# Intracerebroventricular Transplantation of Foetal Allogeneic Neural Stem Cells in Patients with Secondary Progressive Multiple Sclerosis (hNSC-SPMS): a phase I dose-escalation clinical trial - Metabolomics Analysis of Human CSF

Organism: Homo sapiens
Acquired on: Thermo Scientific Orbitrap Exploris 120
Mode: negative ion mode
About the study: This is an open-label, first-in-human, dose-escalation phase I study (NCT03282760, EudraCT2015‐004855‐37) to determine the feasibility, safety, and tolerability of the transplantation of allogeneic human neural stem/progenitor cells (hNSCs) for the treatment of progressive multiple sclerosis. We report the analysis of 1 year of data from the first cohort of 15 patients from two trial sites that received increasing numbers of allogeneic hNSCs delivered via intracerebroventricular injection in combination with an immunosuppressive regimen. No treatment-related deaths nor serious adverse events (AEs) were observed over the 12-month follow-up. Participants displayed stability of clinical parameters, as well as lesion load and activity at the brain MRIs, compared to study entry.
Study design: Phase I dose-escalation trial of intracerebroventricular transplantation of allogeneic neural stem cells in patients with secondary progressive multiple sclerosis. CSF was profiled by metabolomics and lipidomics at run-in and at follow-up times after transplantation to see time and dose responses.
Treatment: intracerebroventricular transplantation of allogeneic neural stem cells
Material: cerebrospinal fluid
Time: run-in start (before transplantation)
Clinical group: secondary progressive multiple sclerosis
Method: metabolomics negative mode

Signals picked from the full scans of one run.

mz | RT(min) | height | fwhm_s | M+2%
103.0401 | 3.76 | 1.2e6 | 3 | -
669.1749 | 3.76 | 5.8e5 | 2 | 28
103.0037 | 3.76 | 3.9e5 | 2 | -
685.1155 | 3.76 | 3.8e5 | 2 | -
172.9579 | 3.76 | 3.5e5 | 1 | -
232.9246 | 3.76 | 3.1e5 | 1 | -
523.1336 | 3.76 | 3.0e5 | 17 | -
129.0557 | 3.76 | 2.8e5 | 5 | -
166.9937 | 3.76 | 2.6e5 | 2 | -
149.0608 | 3.76 | 2.4e5 | 5 | -
216.0626 | 3.76 | 2.4e5 | 1 | -
117.0193 | 3.76 | 2.3e5 | 2 | -
174.8871 | 3.76 | 2.2e5 | 3 | -
677.5496 | 3.76 | 2.2e5 | 3 | -
136.8632 | 3.76 | 2.0e5 | 2 | -
185.0431 | 3.76 | 1.9e5 | 2 | -
159.0663 | 3.76 | 1.9e5 | 3 | -
116.0353 | 3.76 | 1.7e5 | 1 | -
670.1208 | 3.76 | 1.6e5 | 3 | -
341.1089 | 3.76 | 1.6e5 | 1 | -
202.0469 | 3.76 | 1.5e5 | 1 | -
649.1248 | 3.76 | 1.3e5 | 2 | -
314.9280 | 3.76 | 1.2e5 | 2 | -
75.0088 | 3.76 | 1.2e5 | 4 | -
519.1037 | 3.76 | 1.2e5 | 3 | -
131.0350 | 3.76 | 1.2e5 | 3 | -
687.5783 | 3.76 | 1.1e5 | 3 | -
215.0924 | 3.76 | 1.1e5 | 2 | -
722.0930 | 3.76 | 1.0e5 | 3 | -
185.0819 | 3.76 | 1.0e5 | 3 | -
516.3911 | 3.76 | 9.6e4 | 2 | -
176.8842 | 3.76 | 9.4e4 | 2 | -
617.2310 | 3.76 | 9.3e4 | 2 | -
203.0561 | 3.76 | 9.1e4 | 1 | -
403.2887 | 3.76 | 8.8e4 | 2 | -
869.6750 | 3.76 | 8.6e4 | 2 | -
818.1588 | 3.76 | 8.5e4 | 2 | -
173.0455 | 3.76 | 8.4e4 | 3 | -
366.2173 | 3.76 | 8.3e4 | 3 | -
535.1352 | 3.76 | 7.9e4 | 4 | -
112.9993 | 3.76 | 7.8e4 | 2 | -
593.1225 | 3.77 | 5.9e5 | 9 | 30
846.6226 | 3.77 | 3.1e5 | 3 | -
179.0350 | 3.77 | 2.7e5 | 2 | -
871.6911 | 3.77 | 2.2e5 | 2 | -
820.6073 | 3.77 | 2.0e5 | 3 | -
94.9251 | 3.77 | 1.8e5 | 3 | -
371.0658 | 3.77 | 1.7e5 | 7 | -
445.2392 | 3.77 | 1.3e5 | 3 | -
818.5918 | 3.77 | 1.3e5 | 2 | -
371.1204 | 3.77 | 1.2e5 | 2 | -
201.9061 | 3.77 | 1.2e5 | 2 | -
118.9696 | 3.77 | 1.2e5 | 4 | -
705.0974 | 3.77 | 1.1e5 | 3 | 71
161.9136 | 3.77 | 1.1e5 | 3 | -
729.1416 | 3.77 | 1.0e5 | 2 | -
832.6073 | 3.77 | 6.5e4 | 3 | -
519.3907 | 3.77 | 6.9e5 | 3 | -
445.0847 | 3.77 | 6.0e5 | 8 | 24
655.1592 | 3.77 | 3.7e5 | 3 | -
160.9355 | 3.77 | 3.5e5 | 2 | -
92.9280 | 3.77 | 3.4e5 | 2 | -
223.7984 | 3.77 | 2.6e5 | 2 | 65
173.0819 | 3.77 | 2.1e5 | 2 | -
167.8366 | 3.77 | 2.1e5 | 1 | -
212.8347 | 3.77 | 1.9e5 | 2 | -
671.1184 | 3.77 | 1.6e5 | 2 | -
132.9002 | 3.77 | 1.1e5 | 2 | -
536.3809 | 3.77 | 1.1e5 | 4 | -
672.1495 | 3.77 | 1.0e5 | 2 | -
137.8919 | 3.77 | 9.0e4 | 2 | -
403.2702 | 3.77 | 8.7e4 | 4 | -
103.9567 | 3.77 | 8.3e4 | 7 | -
743.1937 | 3.77 | 7.5e4 | 4 | -
221.8005 | 3.77 | 2.4e5 | 2 | -
169.8336 | 3.77 | 1.9e5 | 1 | -
214.8329 | 3.77 | 1.6e5 | 3 | -
509.1181 | 3.77 | 1.1e5 | 6 | -
187.0976 | 3.78 | 2.5e5 | 3 | -
170.8333 | 3.78 | 1.8e5 | 2 | -
168.8362 | 3.78 | 1.5e5 | 1 | -
286.9119 | 3.78 | 6.2e4 | 1 | -
390.2947 | 3.78 | 6.0e5 | 15 | -
208.9346 | 3.78 | 1.8e5 | 2 | -
145.0506 | 3.78 | 1.3e5 | 4 | -
210.9314 | 3.78 | 1.0e5 | 2 | -
361.2595 | 3.78 | 6.9e4 | 8 | -
217.0030 | 3.79 | 6.5e5 | 1 | -
234.9758 | 3.79 | 6.1e5 | 2 | -
236.9712 | 3.79 | 2.7e5 | 2 | -
187.0099 | 3.79 | 1.8e5 | 2 | -
119.9470 | 3.79 | 1.7e5 | 2 | -
202.9874 | 3.79 | 1.4e5 | 2 | -
223.0823 | 3.79 | 1.2e5 | 22 | -
171.0275 | 3.79 | 8.7e4 | 3 | -
100.9336 | 3.79 | 8.2e4 | 4 | -
146.9831 | 3.79 | 7.7e4 | 1 | -
299.0063 | 3.79 | 7.2e4 | 1 | -
121.9440 | 3.79 | 6.6e4 | 3 | -
201.0255 | 3.79 | 1.0e6 | 1 | 13
235.9737 | 3.79 | 4.1e5 | 2 | -
146.9660 | 3.79 | 3.9e5 | 1 | -
156.9909 | 3.79 | 3.3e5 | 2 | -
223.0206 | 3.79 | 2.6e5 | 1 | -
305.0232 | 3.79 | 1.8e5 | 1 | -
174.0020 | 3.79 | 1.5e5 | 1 | -
202.0263 | 3.79 | 1.3e5 | 1 | -
291.0075 | 3.79 | 9.8e4 | 1 | -
209.0043 | 3.79 | 7.8e4 | 1 | -
373.0105 | 3.79 | 6.3e4 | 1 | -
315.1814 | 3.79 | 6.1e4 | 2 | -
522.1374 | 3.80 | 4.8e5 | 17 | -
272.8833 | 3.80 | 3.7e5 | 1 | -
171.1027 | 3.80 | 3.7e5 | 4 | -
274.8791 | 3.80 | 2.3e5 | 3 | -
157.0871 | 3.80 | 2.1e5 | 7 | -
185.1183 | 3.80 | 1.5e5 | 3 | -
242.1761 | 3.80 | 1.1e5 | 1 | -
174.9537 | 3.80 | 8.9e4 | 2 | -
200.8929 | 3.81 | 1.2e6 | 1 | -
277.8744 | 3.81 | 5.7e5 | 1 | -
118.9242 | 3.81 | 4.3e5 | 1 | -
278.8705 | 3.81 | 3.8e5 | 1 | -
180.9406 | 3.81 | 3.2e5 | 1 | -
176.9492 | 3.81 | 3.2e5 | 2 | -
201.8929 | 3.81 | 2.2e5 | 1 | -
122.9695 | 3.81 | 2.1e5 | 1 | -
311.1687 | 3.81 | 1.6e5 | 1 | -
122.0724 | 3.81 | 1.5e5 | 3 | -
297.2435 | 3.81 | 1.2e5 | 3 | -
416.8145 | 3.81 | 9.8e4 | 1 | -
161.9136 | 3.81 | 9.7e4 | 1 | -
199.1340 | 3.81 | 7.6e4 | 3 | -
358.8434 | 3.81 | 6.9e4 | 1 | -
320.8805 | 3.81 | 6.7e4 | 1 | -
96.9601 | 3.81 | 1.2e6 | 2 | -
136.8917 | 3.81 | 9.9e5 | 4 | -
98.9720 | 3.81 | 9.5e5 | 2 | -
178.9449 | 3.81 | 4.8e5 | 2 | -
135.8948 | 3.81 | 3.8e5 | 4 | -
96.9763 | 3.81 | 2.1e5 | 2 | -
132.9002 | 3.81 | 1.7e5 | 3 | -
156.9973 | 3.81 | 1.4e5 | 2 | -
356.8475 | 3.81 | 1.4e5 | 1 | -
158.9931 | 3.81 | 1.3e5 | 1 | -
213.1496 | 3.81 | 1.3e5 | 2 | -
436.8206 | 3.81 | 1.3e5 | 1 | -
202.9289 | 3.81 | 1.3e5 | 1 | -
137.8919 | 3.81 | 1.2e5 | 5 | -
216.9094 | 3.81 | 9.5e4 | 2 | -
238.8915 | 3.81 | 8.7e4 | 2 | -
196.8854 | 3.81 | 7.0e4 | 2 | -
392.8243 | 3.81 | 6.7e4 | 1 | -
258.9178 | 3.81 | 6.3e4 | 2 | -
236.9160 | 3.82 | 2.8e5 | 2 | -
238.9120 | 3.82 | 2.2e5 | 2 | -
316.8900 | 3.82 | 1.4e5 | 2 | -
290.9033 | 3.82 | 1.3e5 | 2 | -
143.1078 | 3.82 | 1.1e5 | 5 | -
260.8734 | 3.82 | 8.1e4 | 2 | -
240.9081 | 3.82 | 8.0e4 | 2 | -
158.9254 | 3.82 | 7.7e4 | 2 | -
256.9223 | 3.82 | 7.0e4 | 2 | -
227.1652 | 3.82 | 6.9e4 | 2 | -
173.0091 | 3.82 | 6.4e4 | 4 | -
317.9222 | 3.82 | 6.2e4 | 1 | -
237.9159 | 3.82 | 6.1e4 | 2 | -
257.1759 | 3.82 | 5.0e5 | 1 | -
157.1234 | 3.82 | 3.7e5 | 3 | -
352.8562 | 3.82 | 2.5e5 | 2 | 91
340.7960 | 3.82 | 9.6e4 | 3 | -
292.8998 | 3.82 | 9.5e4 | 2 | -
337.7965 | 3.82 | 7.5e4 | 3 | -
325.1845 | 3.82 | 7.2e4 | 2 | -
338.7952 | 3.82 | 6.6e4 | 2 | -
88.9880 | 3.82 | 4.1e5 | 3 | -
171.1391 | 3.83 | 4.3e5 | 2 | -
147.9466 | 3.83 | 2.0e5 | 9 | -
238.8701 | 3.83 | 1.6e5 | 10 | -
155.0018 | 3.84 | 6.6e5 | 16 | -
114.9361 | 3.84 | 5.4e5 | 2 | -
130.9312 | 3.84 | 4.1e5 | 6 | -
132.9294 | 3.84 | 1.9e5 | 6 | -
118.9269 | 3.84 | 1.9e5 | 4 | -
237.8712 | 3.84 | 1.6e5 | 6 | -
234.8722 | 3.84 | 1.4e5 | 4 | -
271.2279 | 3.84 | 1.3e5 | 2 | -
236.8705 | 3.84 | 9.8e4 | 5 | -
203.8689 | 3.84 | 8.3e4 | 4 | -
116.9344 | 3.84 | 2.6e5 | 9 | -
240.8708 | 3.84 | 2.3e5 | 11 | -
269.2123 | 3.84 | 1.8e5 | 5 | -
185.1547 | 3.84 | 1.5e5 | 2 | -
242.8727 | 3.84 | 9.8e4 | 4 | -
239.8715 | 3.84 | 8.5e4 | 5 | -
149.9447 | 3.85 | 1.1e5 | 8 | -
205.8671 | 3.85 | 6.8e4 | 4 | -
196.9101 | 3.85 | 6.6e4 | 11 | -
114.9359 | 3.86 | 5.4e5 | 5 | -
94.9806 | 3.86 | 3.1e5 | 3 | -
199.1704 | 3.86 | 2.0e5 | 2 | -
339.0029 | 3.86 | 7.9e4 | 12 | -
328.9844 | 3.86 | 7.6e4 | 6 | -
195.9058 | 3.86 | 6.5e5 | 16 | -
88.9880 | 3.86 | 2.6e5 | 2 | -
272.8832 | 3.87 | 5.1e5 | 11 | -
383.1895 | 3.88 | 3.1e5 | 3 | -
176.8952 | 3.88 | 8.8e4 | 4 | -
192.9114 | 3.88 | 2.5e5 | 8 | -
225.1860 | 3.88 | 1.1e5 | 2 | -
329.2698 | 3.88 | 8.8e4 | 2 | -
196.9045 | 3.88 | 6.2e4 | 9 | -
379.2521 | 3.89 | 8.7e4 | 2 | -
118.9269 | 3.89 | 1.7e5 | 3 | -
213.1860 | 3.89 | 1.0e5 | 4 | -
273.8831 | 3.90 | 1.3e5 | 10 | -
239.2017 | 3.90 | 6.6e4 | 9 | -
222.9368 | 3.91 | 6.1e4 | 48 | -
176.8953 | 3.91 | 6.4e4 | 9 | -
88.9881 | 3.92 | 2.2e5 | 7 | -
227.2017 | 3.92 | 2.7e5 | 16 | -
149.0096 | 3.92 | 2.3e5 | 6 | -
161.1004 | 3.92 | 1.3e5 | 14 | -
389.0766 | 3.93 | 8.9e4 | 37 | -
150.0561 | 3.93 | 6.5e4 | 25 | -
133.0143 | 3.94 | 6.6e4 | 16 | -
96.9697 | 3.95 | 3.6e5 | 24 | -
78.9591 | 3.96 | 8.6e4 | 11 | -
191.0198 | 4.00 | 2.4e5 | 8 | -
216.8538 | 4.01 | 3.1e5 | 10 | -
294.8312 | 4.01 | 9.9e4 | 8 | -
196.8949 | 4.01 | 6.6e4 | 11 | -
217.8540 | 4.02 | 7.6e4 | 10 | -
149.0096 | 4.02 | 2.0e5 | 25 | -
256.8463 | 4.04 | 1.5e5 | 16 | -
191.0198 | 4.04 | 2.4e5 | 8 | -
167.0377 | 4.04 | 1.5e5 | 2 | -
65.0145 | 4.05 | 3.4e5 | 2 | -
78.9591 | 4.05 | 7.3e4 | 11 | -
167.0377 | 4.09 | 1.4e5 | 8 | -
99.0070 | 4.10 | 1.5e5 | 1 | -
65.0145 | 4.14 | 4.0e5 | 4 | -
116.9725 | 4.16 | 2.1e5 | 5 | -
286.9738 | 4.16 | 1.4e5 | 8 | -
368.9767 | 4.17 | 7.4e4 | 5 | -
246.9812 | 4.17 | 2.1e5 | 10 | -
270.9425 | 4.17 | 1.3e5 | 9 | -
310.9350 | 4.17 | 1.0e5 | 6 | -
162.9601 | 4.17 | 9.6e4 | 9 | -
328.9844 | 4.17 | 7.5e4 | 12 | -
228.9318 | 4.17 | 6.3e4 | 5 | -
204.9706 | 4.18 | 2.7e5 | 17 | -
181.0095 | 4.18 | 2.0e5 | 10 | -
176.9837 | 4.18 | 8.7e4 | 11 | -
392.9380 | 4.18 | 7.4e4 | 6 | -
223.0205 | 4.18 | 6.5e4 | 6 | -
434.9486 | 4.18 | 6.4e4 | 4 | -
142.0203 | 4.18 | 1.6e5 | 6 | -
100.9857 | 4.18 | 1.2e5 | 15 | -
352.9455 | 4.18 | 9.0e4 | 9 | -
182.9887 | 4.18 | 6.6e4 | 9 | -
93.0207 | 4.19 | 1.3e5 | 9 | -
156.9909 | 4.20 | 1.1e5 | 10 | -
116.9725 | 4.22 | 1.7e5 | 5 | -
106.0411 | 4.23 | 1.5e5 | 15 | -
167.0377 | 4.23 | 1.2e5 | 6 | -
109.0408 | 4.33 | 1.0e5 | 31 | -
91.0302 | 4.33 | 6.8e4 | 15 | -
114.9345 | 4.36 | 1.5e5 | 2 | -
116.9725 | 4.36 | 1.5e5 | 11 | -
74.0248 | 4.37 | 1.5e5 | 31 | -
93.0207 | 4.40 | 1.2e5 | 6 | -
68.0142 | 4.45 | 1.6e5 | 12 | -
114.9341 | 4.48 | 1.6e5 | 11 | -
93.0207 | 4.48 | 1.2e5 | 5 | -
167.0377 | 4.48 | 8.7e4 | 4 | -
162.8935 | 4.51 | 1.4e5 | 40 | -
149.0096 | 4.51 | 1.2e5 | 11 | -
87.0088 | 4.51 | 9.3e4 | 7 | -
176.9837 | 4.51 | 6.1e4 | 5 | -
167.0377 | 4.55 | 9.1e4 | 6 | -
93.0207 | 4.57 | 1.2e5 | 5 | -
162.8935 | 4.58 | 1.2e5 | 1 | -
162.8935 | 4.60 | 1.4e5 | 25 | -
68.0142 | 4.62 | 1.8e5 | 16 | -
86.0248 | 4.62 | 1.2e5 | 37 | -
97.0408 | 4.62 | 9.5e4 | 36 | -
93.0207 | 4.63 | 1.3e5 | 5 | -
167.0377 | 4.64 | 9.4e4 | 9 | -
149.0096 | 4.64 | 1.2e5 | 11 | -
114.9341 | 4.65 | 1.5e5 | 6 | -
75.0088 | 4.66 | 1.7e5 | 19 | -
114.9341 | 4.70 | 1.4e5 | 3 | -
116.9725 | 4.72 | 1.2e5 | 6 | -
114.9341 | 4.75 | 1.4e5 | 3 | -
136.8920 | 4.76 | 1.0e5 | 3 | -
68.0142 | 4.77 | 1.6e5 | 16 | -
109.0408 | 4.77 | 7.9e4 | 6 | -
114.9341 | 4.78 | 1.5e5 | 2 | -
93.0207 | 4.78 | 1.3e5 | 7 | -
167.0377 | 4.80 | 8.1e4 | 6 | -
114.9341 | 4.81 | 1.4e5 | 2 | -
93.0207 | 4.85 | 1.1e5 | 1 | -
93.0207 | 4.86 | 1.1e5 | 2 | -
75.0088 | 4.87 | 1.7e5 | 9 | -
167.0377 | 4.90 | 7.0e4 | 2 | -
93.0207 | 4.92 | 1.1e5 | 4 | -
93.0207 | 4.96 | 1.3e5 | 2 | -
